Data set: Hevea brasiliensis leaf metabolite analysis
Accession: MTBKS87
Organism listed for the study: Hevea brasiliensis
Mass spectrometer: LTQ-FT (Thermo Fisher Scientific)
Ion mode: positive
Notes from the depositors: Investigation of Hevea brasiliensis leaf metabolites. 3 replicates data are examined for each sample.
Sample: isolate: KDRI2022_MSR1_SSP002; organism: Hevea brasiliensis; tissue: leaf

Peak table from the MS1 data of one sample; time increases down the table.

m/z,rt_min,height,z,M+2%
553.262,29.84,1.4e4,-,-
616.260,29.84,1.1e4,-,-
423.127,29.84,1.0e4,-,-
304.634,29.84,9.7e3,-,-
1120.729,29.84,5.8e3,-,-
405.459,29.84,5.5e3,-,-
816.942,29.84,4.8e3,-,-
821.893,29.84,4.3e3,-,-
324.207,29.84,3.2e3,-,-
377.046,29.84,3.0e3,-,-
814.989,29.87,1.7e4,-,-
266.233,29.87,5.3e3,-,-
405.711,29.87,3.1e3,-,-
304.641,29.90,1.2e4,-,-
415.198,29.90,8.4e3,-,-
311.001,29.90,6.9e3,-,-
553.931,29.90,5.7e3,-,-
821.362,29.90,3.6e3,2,-
229.141,29.90,3.0e3,-,-
607.242,29.90,2.8e3,-,-
249.206,29.93,8.5e3,-,-
309.004,29.93,6.6e3,-,-
817.946,29.93,3.0e3,-,-
816.970,29.96,5.3e3,-,-
298.189,29.96,4.1e3,-,-
411.199,29.96,3.7e3,-,-
1118.639,29.96,3.0e3,-,-
423.126,30.02,7.7e3,-,-
309.004,30.02,6.4e3,-,-
470.357,30.02,5.9e3,-,-
418.171,30.02,5.4e3,-,-
266.233,30.02,4.6e3,-,-
599.197,30.09,9.0e3,-,-
611.277,30.09,3.1e3,-,-
304.635,30.12,8.0e3,-,-
621.179,30.12,6.3e3,-,-
377.047,30.12,2.7e3,-,-
570.325,30.15,7.2e3,-,-
208.039,30.15,5.7e3,-,-
249.206,30.19,9.3e3,-,-
272.191,30.19,3.0e3,-,-
303.049,30.22,5.6e3,-,-
359.751,30.22,5.2e3,-,-
311.001,30.22,5.0e3,-,-
822.395,30.24,3.2e3,-,-
1101.617,30.24,2.8e3,-,-
345.563,30.27,2.2e4,2,-
306.075,30.27,1.4e4,-,-
211.044,30.27,9.0e3,-,-
203.722,30.27,5.0e3,-,-
465.103,30.30,2.2e4,-,-
379.039,30.30,2.1e4,-,-
630.125,30.30,2.0e4,2,-
1219.436,30.30,1.8e4,1,-
345.568,30.30,1.8e4,-,-
655.126,30.30,1.8e4,1,-
695.082,30.30,1.1e4,1,-
316.575,30.30,9.4e3,-,-
591.205,30.30,8.9e3,-,-
695.102,30.30,7.9e3,-,-
305.587,30.30,7.9e3,-,-
717.096,30.30,7.6e3,-,-
337.582,30.30,7.5e3,-,-
315.068,30.30,5.7e3,-,-
271.183,30.30,5.7e3,-,-
317.066,30.30,4.9e3,-,-
325.057,30.30,4.7e3,-,-
492.339,30.30,4.5e3,-,-
311.988,30.30,4.5e3,-,-
303.043,30.30,4.4e3,-,-
269.800,30.30,4.2e3,-,-
586.250,30.30,3.3e3,-,-
211.048,30.30,3.0e3,-,-
701.131,30.32,2.0e4,-,-
305.584,30.32,1.6e4,2,-
611.117,30.32,1.6e4,1,-
1259.263,30.32,1.5e4,1,-
305.570,30.32,1.4e4,2,-
211.044,30.32,1.2e4,-,-
622.648,30.32,9.6e3,-,-
633.096,30.32,9.3e3,-,-
305.578,30.32,8.6e3,-,-
1115.493,30.32,7.8e3,2,-
316.560,30.32,7.0e3,-,-
633.169,30.32,6.7e3,-,-
353.557,30.32,6.4e3,-,-
366.084,30.32,6.3e3,-,-
208.039,30.32,5.3e3,-,-
1244.357,30.32,3.9e3,-,-
316.578,30.32,3.8e3,-,-
935.654,30.32,3.6e3,-,-
203.715,30.32,3.6e3,-,-
211.046,30.32,3.5e3,-,-
763.102,30.35,3.2e3,-,-
609.304,30.35,3.0e3,-,-
203.723,30.37,5.3e3,-,-
298.189,30.37,4.9e3,-,-
310.001,30.37,4.8e3,-,-
381.036,30.40,1.1e4,-,-
570.826,30.40,7.2e3,-,-
541.282,30.40,6.1e3,-,-
405.458,30.40,4.5e3,-,-
405.707,30.40,3.1e3,-,-
304.634,30.43,8.2e3,-,-
229.141,30.43,3.4e3,-,-
355.173,30.46,3.1e3,-,-
631.263,30.49,4.2e3,-,-
381.028,30.49,2.7e3,-,-
409.111,30.52,1.7e4,-,-
304.641,30.52,1.2e4,2,-
404.155,30.52,1.2e4,-,-
470.357,30.52,7.6e3,-,-
405.208,30.52,7.3e3,-,-
387.129,30.52,6.7e3,-,-
405.698,30.52,3.1e3,-,-
309.004,30.55,6.6e3,-,-
814.945,30.58,4.4e3,-,-
538.239,30.61,3.5e3,-,-
818.967,30.61,2.8e3,-,-
540.244,30.65,2.3e4,-,-
605.155,30.65,1.4e4,-,-
543.164,30.65,1.2e4,-,-
503.174,30.65,8.8e3,-,-
491.336,30.65,8.2e3,-,-
382.029,30.65,7.0e3,-,-
249.202,30.69,3.7e3,-,-
446.181,30.72,1.5e4,-,-
816.986,30.76,2.1e4,-,-
236.184,30.76,1.9e4,-,-
821.909,30.76,1.2e4,1,-
304.634,30.76,9.7e3,-,-
553.930,30.76,6.1e3,-,-
541.282,30.76,6.0e3,-,-
1125.652,30.76,4.0e3,-,-
812.976,30.76,3.8e3,-,-
611.263,30.76,3.8e3,-,-
405.710,30.76,3.5e3,-,-
298.189,30.76,3.2e3,-,-
843.439,30.76,2.9e3,-,-
203.096,30.76,2.8e3,-,-
305.136,30.79,7.0e3,-,-
415.196,30.79,4.8e3,-,-
469.339,30.79,3.2e3,-,-
324.207,30.79,2.7e3,-,-
844.459,30.82,3.0e3,-,-
236.185,30.85,1.5e4,-,-
818.984,30.85,1.2e4,-,-
812.992,30.88,8.5e3,-,-
415.449,30.88,4.0e3,-,-
551.351,30.88,3.1e3,-,-
544.179,30.91,1.4e4,-,-
304.634,30.91,9.3e3,-,-
815.992,30.91,9.1e3,-,-
249.206,30.91,9.0e3,-,-
208.039,30.91,7.1e3,-,-
405.196,30.91,6.9e3,-,-
405.459,30.91,6.5e3,-,-
382.029,30.91,6.2e3,-,-
266.233,30.91,6.1e3,-,-
405.447,30.91,4.9e3,-,-
820.980,30.91,3.7e3,-,-
811.904,30.94,6.4e3,-,-
811.878,30.94,3.8e3,-,-
608.268,30.98,6.4e3,-,-
336.109,30.98,3.5e3,-,-
818.967,30.98,3.4e3,-,-
573.173,31.00,1.2e4,-,-
1124.650,31.00,1.1e4,-,-
573.186,31.00,7.5e3,-,-
229.141,31.00,3.9e3,-,-
607.257,31.03,3.9e3,-,-
1101.615,31.03,2.9e3,-,-
336.110,31.06,8.7e3,-,-
591.205,31.06,7.5e3,-,-
635.165,31.06,6.2e3,-,-
568.217,31.06,5.8e3,-,-
814.973,31.06,5.1e3,-,-
533.195,31.06,4.2e3,-,-
570.827,31.06,4.0e3,-,-
493.262,31.09,9.1e3,-,-
641.221,31.09,8.6e3,-,-
612.209,31.09,8.2e3,-,-
305.142,31.09,7.7e3,-,-
575.210,31.09,7.6e3,-,-
311.001,31.09,7.2e3,-,-
405.447,31.09,4.9e3,-,-
570.255,31.09,4.7e3,-,-
562.319,31.09,3.5e3,-,-
533.183,31.09,3.1e3,-,-
478.153,31.16,3.1e3,-,-
818.914,31.19,4.5e3,-,-
405.447,31.19,4.2e3,-,-
203.097,31.19,3.1e3,-,-
309.004,31.22,7.1e3,-,-
415.448,31.22,3.5e3,-,-
609.237,31.25,3.1e3,-,-
493.262,31.29,1.1e4,-,-
391.193,31.29,6.1e3,-,-
311.001,31.29,5.5e3,-,-
821.893,31.29,3.2e3,-,-
